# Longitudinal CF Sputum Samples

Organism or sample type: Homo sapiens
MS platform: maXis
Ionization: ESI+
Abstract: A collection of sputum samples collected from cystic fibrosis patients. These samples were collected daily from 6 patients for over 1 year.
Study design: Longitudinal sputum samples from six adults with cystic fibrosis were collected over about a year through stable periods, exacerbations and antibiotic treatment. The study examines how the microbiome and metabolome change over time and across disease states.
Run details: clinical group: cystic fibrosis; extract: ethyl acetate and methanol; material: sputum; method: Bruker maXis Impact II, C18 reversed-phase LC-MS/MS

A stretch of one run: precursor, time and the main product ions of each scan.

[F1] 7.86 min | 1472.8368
609.3365 100
496.2551 26
610.3427 22
328.1643 22
581.3362 11
396.2220 9
771.4438 8
820.4795 7
819.4852 7
428.2518 7
907.4938 7
582.3371 6
212.1026 6
906.5089 6

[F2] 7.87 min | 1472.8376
609.3378 100
610.3426 39
496.2563 21
581.3430 14
214.1198 13
328.1618 13
396.2331 11
497.2511 10
611.3373 10
906.4997 10
770.9450 9
592.3148 9
819.4655 8
771.4412 7

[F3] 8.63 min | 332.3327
240.2690 100
332.3315 81
91.0500 73
241.2726 18
92.0536 7
95.0806 4
97.0622 4
179.0665 3
273.1051 3
97.0478 3
275.1241 3

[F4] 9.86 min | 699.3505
184.0719 100
123.0377 26
137.0541 13
181.0823 11
209.0769 10
255.1195 10
86.0916 9
193.0837 9
237.1093 8
195.0965 8
121.0589 8
267.1195 8
197.0767 7
223.0941 7

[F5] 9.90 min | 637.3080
581.2443 100
393.0867 53
525.1807 40
337.0257 40
582.2466 30
637.3107 20
469.1163 13
526.1857 12
394.0897 10
338.0289 9
239.0465 8
123.0404 7
147.1143 6
189.1600 5

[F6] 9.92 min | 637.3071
581.2428 100
393.0875 61
337.0243 60
525.1810 41
582.2470 30
637.3060 15
469.1166 13
147.1142 12
394.0909 9
338.0266 9
239.0493 9
526.1873 9
583.2497 8
123.0395 4

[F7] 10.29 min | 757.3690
184.0722 100
181.0813 16
207.0960 11
123.0394 11
137.0517 10
195.0966 10
255.1202 10
185.0775 10
197.0792 9
267.1178 8
443.2219 8
138.0586 8
209.0752 8
193.0800 8

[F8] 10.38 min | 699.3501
184.0713 100
123.0383 29
209.0778 18
137.0547 13
295.1523 12
211.0943 10
255.1211 9
325.1691 9
353.1657 8
337.1621 8
185.0793 8
193.0798 8
223.0934 8
401.1729 7

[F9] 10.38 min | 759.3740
184.0724 100
123.0378 20
197.0773 12
181.0804 9
271.1187 9
137.0514 7
191.0682 7
185.0775 7
309.1378 7
223.0928 6
295.1167 6
397.1814 6
235.1256 6
151.0359 6

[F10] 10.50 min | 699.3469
184.0719 100
255.1174 17
137.0556 15
223.0949 13
209.0791 12
237.1113 11
181.0813 10
123.0360 9
323.1796 9
197.0779 8
251.1228 8
339.1448 8
196.0694 8
353.1625 8

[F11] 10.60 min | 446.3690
446.3737 100
97.0614 27
219.1334 24
179.0682 23
184.0626 23
138.0610 22
205.0809 22
361.2739 22

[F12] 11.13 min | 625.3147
510.1879 100
223.0506 83
279.1162 65
454.1271 53
280.1182 46
224.0556 37
509.1856 36
511.1907 28
453.1262 24
271.2069 23
622.0269 23
123.0356 20
272.2107 19
215.1441 18

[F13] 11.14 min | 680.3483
643.2933 100
509.1879 27
644.2971 22
279.1154 15
223.0519 10
453.1219 9
335.1784 9
510.1851 7
271.2078 6
565.2465 6
621.3119 5
137.0555 4
323.1544 4
215.1455 4

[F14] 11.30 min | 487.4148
487.4128 100
485.4016 13
123.0364 8
209.0739 5
195.0945 5
121.0578 5
109.1021 5
181.0851 4
283.1118 4
197.0747 4
221.1113 4
251.0896 4
183.0639 4
223.0960 3

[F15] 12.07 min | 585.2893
123.0383 100
181.0810 63
137.0552 62
329.1570 56
183.0624 46
323.1481 39
237.1106 38
179.1061 36
209.0739 36
253.0985 34
255.1171 33
165.0496 33
211.0918 32
223.0922 31

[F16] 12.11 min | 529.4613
529.4628 100
527.4476 21
123.0388 20
209.0781 15
281.1378 13
137.0551 13
197.0774 11
181.0833 11
121.0620 11
195.0955 11
255.1230 10
237.1110 9
193.0800 9
267.1194 8

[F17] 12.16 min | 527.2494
123.0387 100
137.0538 66
237.1108 56
267.1204 53
181.0837 52
223.0912 41
221.1150 39
209.0769 39
281.1015 30
279.1207 29
165.0511 27
323.1516 27
163.0742 27
195.0973 23

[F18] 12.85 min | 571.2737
123.0393 100
181.0808 54
237.1107 44
209.0793 35
137.0535 35
235.1294 32
195.0966 31
325.1661 30
267.1196 26
223.0900 26
313.1659 24
253.1397 21
265.1444 20
569.4901 18

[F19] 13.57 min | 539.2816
282.2807 100
283.2835 20
299.3060 16
281.2962 14
123.0401 11
181.0821 8
251.1287 5
221.1114 4
300.3060 4
237.1106 4
209.0762 4
295.1546 4
223.0916 4
179.1020 4

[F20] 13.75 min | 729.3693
685.4382 100
686.4415 55
687.4422 15
123.0379 3
197.0749 3
255.1239 3
183.0612 2
369.1881 2
329.1595 2
237.1068 2
